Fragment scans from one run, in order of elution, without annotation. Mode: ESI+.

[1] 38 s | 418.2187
418.220;100 | 119.085;42 | 120.089;41 | 121.093;11 | 135.079;7
136.081;5 | 137.087;4 | 383.224;3 | 91.057;2 | 132.137;2
122.097;2 | 133.064;2 | 88.076;2 | 403.195;2 | 327.153;2
401.969;2 | 401.151;2 | 401.279;2 | 400.208;2 | 377.102;1
121.106;1 | 283.138;1 | 92.056;1 | 134.069;1 | 298.127;1
117.069;1 | 118.077;1 | 138.089;1

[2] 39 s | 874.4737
460.268;100 | 415.211;24 | 874.463;5 | 119.085;3 | 443.208;2
432.242;2

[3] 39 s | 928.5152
514.316;100 | 514.180;16 | 513.179;14 | 868.363;5 | 415.211;5
928.520;3 | 100.112;2

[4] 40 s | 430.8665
297.132;100 | 133.064;92 | 415.221;67 | 413.199;51 | 279.119;42
414.206;36 | 119.085;32 | 395.304;30 | 396.190;23 | 395.179;15
377.305;10 | 111.044;5 | 269.187;4 | 136.081;3

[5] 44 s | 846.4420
415.211;100 | 432.238;35 | 846.441;16 | 119.086;11 | 281.138;8
135.081;3 | 295.117;2 | 397.201;2

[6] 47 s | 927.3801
513.179;100 | 927.379;84 | 867.361;60 | 453.157;20 | 437.196;5
513.359;5 | 513.122;3 | 379.106;3

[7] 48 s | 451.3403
395.099;100 | 331.130;78 | 433.154;63 | 387.188;47 | 391.166;39
434.175;25 | 175.015;20 | 377.087;18 | 410.175;18 | 387.327;15
451.335;14 | 339.038;13 | 415.327;12 | 368.184;12 | 275.070;10
394.096;10 | 165.034;10 | 321.028;9 | 398.303;9 | 227.047;8
410.159;7 | 449.759;7 | 434.136;7 | 387.216;6 | 313.118;6
117.007;5 | 135.017;5 | 433.333;5

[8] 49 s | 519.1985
437.192;100 | 519.197;21 | 459.174;19 | 416.215;7 | 502.296;3
119.086;3 | 303.120;2

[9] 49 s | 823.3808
437.191;100 | 823.375;50 | 409.168;41 | 455.161;3 | 438.192;3
453.165;3

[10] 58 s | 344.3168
327.077;100 | 344.317;27 | 327.009;23 | 250.999;13 | 174.993;10
98.987;10 | 164.079;5 | 215.024;5 | 233.036;5 | 153.069;4
309.227;4 | 251.050;3 | 327.198;3 | 295.229;3 | 163.072;3
229.106;3 | 286.154;2 | 225.131;2 | 151.054;2 | 88.114;2
152.060;2 | 277.211;2

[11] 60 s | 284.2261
98.985;100 | 267.172;78 | 211.109;35 | 155.047;27 | 207.174;10
235.167;6 | 284.226;5 | 80.974;3 | 239.142;2 | 107.086;2
57.073;2

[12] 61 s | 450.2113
433.171;100 | 450.216;45 | 119.085;26 | 405.160;14 | 394.092;10
432.347;7 | 349.096;7 | 415.309;6 | 414.348;6 | 147.115;5
100.112;5 | 321.032;4 | 165.031;3 | 433.215;3 | 397.306;3
135.085;3 | 88.108;3 | 184.138;2 | 133.068;2

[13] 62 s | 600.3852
600.390;100 | 415.213;21 | 415.252;15 | 542.324;8 | 100.114;7
119.084;6 | 501.284;3 | 540.322;3 | 133.086;2 | 565.444;2
302.150;2 | 177.112;2 | 583.443;2 | 274.273;2 | 501.310;2
540.191;2 | 540.256;2 | 89.062;2 | 135.079;2 | 583.421;2
547.443;2 | 221.131;1 | 184.076;1 | 542.295;1 | 427.219;1
540.219;1 | 239.156;1 | 83.085;1

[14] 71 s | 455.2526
455.253;100 | 59.064;39 | 419.344;8 | 356.221;6 | 395.351;6
119.088;6 | 401.345;6 | 397.215;5 | 437.355;4 | 419.357;4
391.353;3 | 391.369;3 | 335.149;3 | 159.112;2 | 373.336;2
265.228;2 | 101.103;1 | 402.334;1 | 401.325;1 | 350.998;1
337.242;1 | 119.080;1 | 235.203;1

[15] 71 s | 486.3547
486.351;100 | 433.366;59 | 88.114;40 | 415.354;37 | 451.378;34
100.113;32 | 469.388;28 | 399.251;28 | 405.371;22 | 391.357;15
387.178;12 | 397.361;8 | 365.139;7 | 366.141;6 | 387.202;6
119.089;6 | 199.069;6 | 299.169;5 | 279.233;5 | 105.072;4
205.157;4 | 331.140;4 | 147.058;3 | 59.063;3 | 484.744;3
469.255;3 | 261.226;3 | 451.315;3

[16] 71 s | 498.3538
399.249;100 | 498.353;52 | 299.162;20 | 100.112;11 | 199.072;9
372.968;6 | 481.368;6 | 463.347;4 | 417.373;4 | 101.114;4
372.981;4 | 453.363;3 | 327.206;3 | 435.343;3 | 398.206;3
57.074;3 | 445.324;2

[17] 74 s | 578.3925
520.340;100 | 184.073;17 | 578.394;13 | 502.328;7 | 104.108;2

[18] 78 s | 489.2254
489.228;100 | 59.063;30 | 472.275;9 | 416.218;6 | 454.390;4
406.228;4 | 119.085;3 | 431.177;3 | 135.082;2 | 471.345;2
249.112;2 | 331.133;2 | 133.062;2 | 250.118;1 | 471.389;1
187.111;1 | 105.067;1 | 158.103;1 | 120.095;1

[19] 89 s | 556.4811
521.421;100 | 539.430;43 | 371.228;34 | 503.408;31 | 498.347;13
391.358;9 | 133.086;8 | 379.284;7 | 485.400;6 | 405.374;5
467.389;5 | 343.266;5 | 177.112;4 | 393.374;4 | 375.364;4
89.060;3 | 223.169;3 | 415.287;3 | 361.276;3 | 457.405;2
221.145;2 | 184.075;2 | 88.077;2

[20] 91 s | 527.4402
527.440;100 | 59.063;22 | 104.109;3 | 184.076;2 | 478.329;2
510.384;2 | 497.783;2 | 510.328;2 | 467.168;1 | 483.181;1
184.067;1 | 100.116;1 | 431.182;1 | 386.287;1 | 86.096;1
509.311;1 | 203.047;1 | 492.400;1 | 491.319;1 | 474.388;1
468.292;1 | 455.185;1 | 455.202;1

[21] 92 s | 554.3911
496.339;100 | 184.073;15 | 554.392;13 | 478.330;8 | 104.108;3

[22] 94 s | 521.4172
521.418;100 | 184.072;66 | 503.334;34 | 503.413;24 | 185.078;17
104.108;12 | 504.246;11 | 462.258;11 | 485.403;8 | 391.356;8
467.388;5 | 457.403;5 | 105.113;5 | 461.190;5 | 519.695;3
125.000;3 | 384.192;3 | 338.272;3 | 258.110;3 | 123.120;3
461.299;3 | 393.384;3 | 223.169;3 | 86.096;2 | 119.086;2
375.298;2 | 249.262;2 | 245.224;2

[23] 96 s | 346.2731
329.007;100 | 346.275;76 | 98.986;39 | 252.997;38 | 174.990;28
176.990;18 | 329.087;11 | 284.028;9 | 100.112;8 | 329.235;7
250.998;7 | 263.100;4 | 262.986;4 | 194.016;4 | 329.218;3
328.222;3 | 269.113;3 | 263.113;3 | 154.068;2 | 311.136;2
72.084;2

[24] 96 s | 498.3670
184.073;100 | 480.335;68 | 185.077;45 | 186.078;37 | 104.108;24
105.111;10 | 125.000;6 | 315.281;6 | 86.098;4 | 399.251;3
106.113;3 | 478.326;3 | 314.278;3

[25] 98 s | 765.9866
518.323;100 | 459.248;23 | 765.989;22 | 104.105;2

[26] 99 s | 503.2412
503.243;100 | 444.277;31 | 59.062;15 | 119.084;5 | 467.389;4
314.279;4 | 485.412;3 | 443.270;2 | 486.351;2 | 383.183;2
105.074;2 | 161.017;2 | 421.240;2 | 420.988;2 | 485.296;2
104.106;2 | 131.009;1 | 105.108;1 | 397.164;1 | 445.180;1
323.221;1 | 400.247;1 | 420.975;1 | 105.068;1 | 88.076;1
162.023;1 | 320.288;1 | 460.241;1

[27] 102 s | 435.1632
435.168;100 | 229.001;47 | 183.042;23 | 379.112;16 | 165.031;11
399.326;6 | 352.193;6 | 417.334;5 | 374.935;5 | 389.344;5
375.175;4 | 117.010;4 | 147.020;3 | 417.148;3 | 159.017;2
352.160;2 | 216.946;2 | 279.231;2 | 135.022;2 | 417.174;2
310.896;1 | 83.049;1 | 57.073;1 | 179.048;1 | 179.131;1
375.210;1

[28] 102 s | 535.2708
535.277;100 | 59.063;11 | 476.225;6 | 475.296;2 | 477.217;2
499.387;2 | 517.378;2 | 518.388;1 | 255.156;1 | 435.169;1
104.108;1 | 475.228;1 | 453.194;1 | 414.942;1 | 229.003;1
256.967;1 | 222.156;1 | 363.182;1 | 533.694;1 | 518.262;1
500.383;1

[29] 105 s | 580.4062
522.355;100 | 580.407;17 | 184.072;11 | 504.344;6

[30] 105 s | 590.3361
435.169;100 | 590.335;86 | 491.234;42 | 229.002;23 | 379.108;9
183.042;8 | 100.112;5 | 165.031;2

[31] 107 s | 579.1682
579.165;100 | 549.156;39 | 355.217;18 | 480.317;10 | 436.177;10
117.010;9 | 458.208;9 | 59.063;8 | 519.259;6 | 279.116;6
493.091;6 | 337.210;5 | 88.114;5 | 462.297;5 | 339.288;5
435.171;5 | 521.340;4 | 433.161;4 | 522.347;4 | 561.378;4
561.487;4 | 519.281;4 | 519.191;4 | 229.000;3 | 491.239;3
465.180;2 | 379.107;2 | 492.251;2

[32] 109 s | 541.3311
541.329;100 | 523.436;26 | 219.173;19 | 506.429;15 | 504.355;14
281.249;14 | 505.422;12 | 393.163;12 | 505.440;10 | 104.109;8
504.274;8 | 488.407;7 | 184.076;5 | 511.794;5 | 496.409;5
469.399;5 | 437.189;5 | 524.318;5 | 345.278;4 | 481.167;4
321.211;4 | 470.413;4 | 487.423;3 | 317.270;3 | 483.363;3
468.250;3 | 457.211;3 | 523.365;3

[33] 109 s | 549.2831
549.285;100 | 59.064;13 | 184.074;3 | 489.324;2 | 435.177;2
532.392;2 | 504.343;2 | 532.287;2 | 408.327;1 | 437.180;1
100.114;1 | 490.247;1 | 547.556;1 | 162.951;1 | 119.084;1

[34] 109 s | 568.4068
510.355;100 | 184.073;21 | 568.410;16 | 100.113;5 | 492.354;3
533.419;2

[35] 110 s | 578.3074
435.168;100 | 457.204;57 | 518.254;41 | 88.113;34 | 491.232;30
229.002;26 | 520.338;19 | 379.113;9 | 479.200;8 | 184.071;7
183.044;7 | 379.095;5 | 117.012;5 | 533.347;5 | 479.219;5
516.125;5 | 88.076;4 | 560.485;4 | 100.112;4 | 393.094;3
518.319;3 | 459.230;3 | 449.151;2 | 297.124;2 | 518.346;2
165.035;2 | 433.154;2 | 104.111;2

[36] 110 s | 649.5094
649.515;100 | 59.064;9 | 532.338;6 | 562.380;4 | 184.075;3
591.472;3 | 185.081;2 | 586.392;1 | 133.065;1 | 461.367;1
457.196;1 | 369.205;1 | 100.113;1 | 591.394;1 | 473.138;1

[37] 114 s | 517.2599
517.256;100 | 458.291;43 | 119.087;25 | 457.291;11 | 328.288;9
414.270;8 | 499.385;6 | 457.221;5 | 500.321;5 | 374.943;5
239.162;5 | 397.203;4 | 383.188;4 | 502.310;4 | 237.147;4
133.062;4 | 104.109;4 | 161.014;3 | 499.411;3 | 456.935;3
397.180;3 | 499.447;3 | 101.117;2 | 502.331;2 | 500.296;2
500.428;2 | 443.252;2 | 369.267;2

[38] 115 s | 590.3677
435.170;100 | 491.231;24 | 229.002;21 | 183.042;7 | 100.113;6
379.106;6 | 532.336;3 | 165.031;2

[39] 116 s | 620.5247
465.180;100 | 620.524;95 | 100.113;23 | 259.013;18 | 521.242;18
184.072;15 | 521.419;11 | 560.301;9 | 503.407;8 | 213.053;8
409.120;5 | 457.199;4 | 560.365;4 | 504.277;4 | 561.285;3
557.451;3 | 603.422;3 | 433.157;2 | 83.087;2

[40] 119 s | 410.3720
410.367;100 | 59.062;32 | 100.115;15 | 311.270;12 | 393.255;11
369.219;10 | 223.132;10 | 322.249;10 | 393.327;8 | 375.228;8
375.252;8 | 375.271;8 | 351.226;8 | 193.130;7 | 84.078;7
159.120;7 | 138.091;6 | 197.119;6 | 194.123;6 | 179.114;5
165.085;5 | 308.230;5 | 292.266;5 | 290.211;5 | 238.147;4
233.153;4 | 375.329;4 | 88.077;4

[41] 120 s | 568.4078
510.354;100 | 568.406;15 | 184.073;11 | 492.341;7 | 104.108;3

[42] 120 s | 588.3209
588.319;100 | 433.153;38 | 100.113;19 | 377.091;5 | 532.257;2
83.087;1 | 244.995;1 | 489.213;1 | 321.026;1

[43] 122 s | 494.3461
494.349;100 | 434.157;45 | 378.095;16 | 336.182;13 | 377.089;7
433.151;7 | 321.030;7 | 280.120;6 | 435.279;6 | 272.209;6
224.055;6 | 223.052;5 | 279.115;4 | 322.030;4 | 216.147;3
335.181;3 | 477.295;2 | 477.391;2 | 459.376;2 | 124.998;2
441.367;2 | 244.174;2 | 163.015;2 | 215.143;2 | 477.240;1
86.101;1 | 57.075;1 | 243.167;1

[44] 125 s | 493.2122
433.155;100 | 377.091;43 | 335.177;30 | 321.029;21 | 279.114;16
223.052;14 | 271.206;12 | 215.143;6 | 493.210;5 | 434.275;4
243.173;3 | 213.164;3 | 159.080;2

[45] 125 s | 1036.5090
531.273;100 | 548.298;49 | 1036.506;35 | 547.268;7 | 397.201;6
119.085;4 | 411.180;3

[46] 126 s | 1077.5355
589.325;100 | 588.320;45 | 1077.532;26 | 433.153;5 | 547.268;3
434.158;3

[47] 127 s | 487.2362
487.236;100 | 235.108;24 | 281.069;19 | 217.097;13 | 151.050;5
469.241;2 | 197.013;1 | 443.307;1 | 69.071;1 | 367.206;1
431.169;1 | 443.331;1 | 178.998;1

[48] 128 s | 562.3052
562.303;100 | 74.098;11 | 433.155;3 | 545.421;3 | 503.251;3
527.396;2 | 441.209;2 | 502.108;1 | 100.112;1 | 531.274;1
544.424;1 | 502.280;1 | 502.157;1 | 481.380;1 | 452.162;1
527.423;1 | 119.084;1 | 545.357;1 | 544.404;1 | 509.384;1
502.243;1

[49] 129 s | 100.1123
55.058;100 | 83.088;72 | 100.114;65 | 53.042;4

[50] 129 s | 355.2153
295.194;100 | 355.215;12 | 313.203;2

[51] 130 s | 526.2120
509.183;100 | 184.073;15 | 453.124;12 | 185.077;7 | 526.209;6
186.077;5 | 321.030;4 | 279.112;3 | 223.053;3 | 397.057;3

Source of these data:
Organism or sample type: Homo sapiens
This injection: material: plasma; clinical group: healthy control; treatment: rest; method: reversed-phase LC-MS, positive mode, QTOF
Data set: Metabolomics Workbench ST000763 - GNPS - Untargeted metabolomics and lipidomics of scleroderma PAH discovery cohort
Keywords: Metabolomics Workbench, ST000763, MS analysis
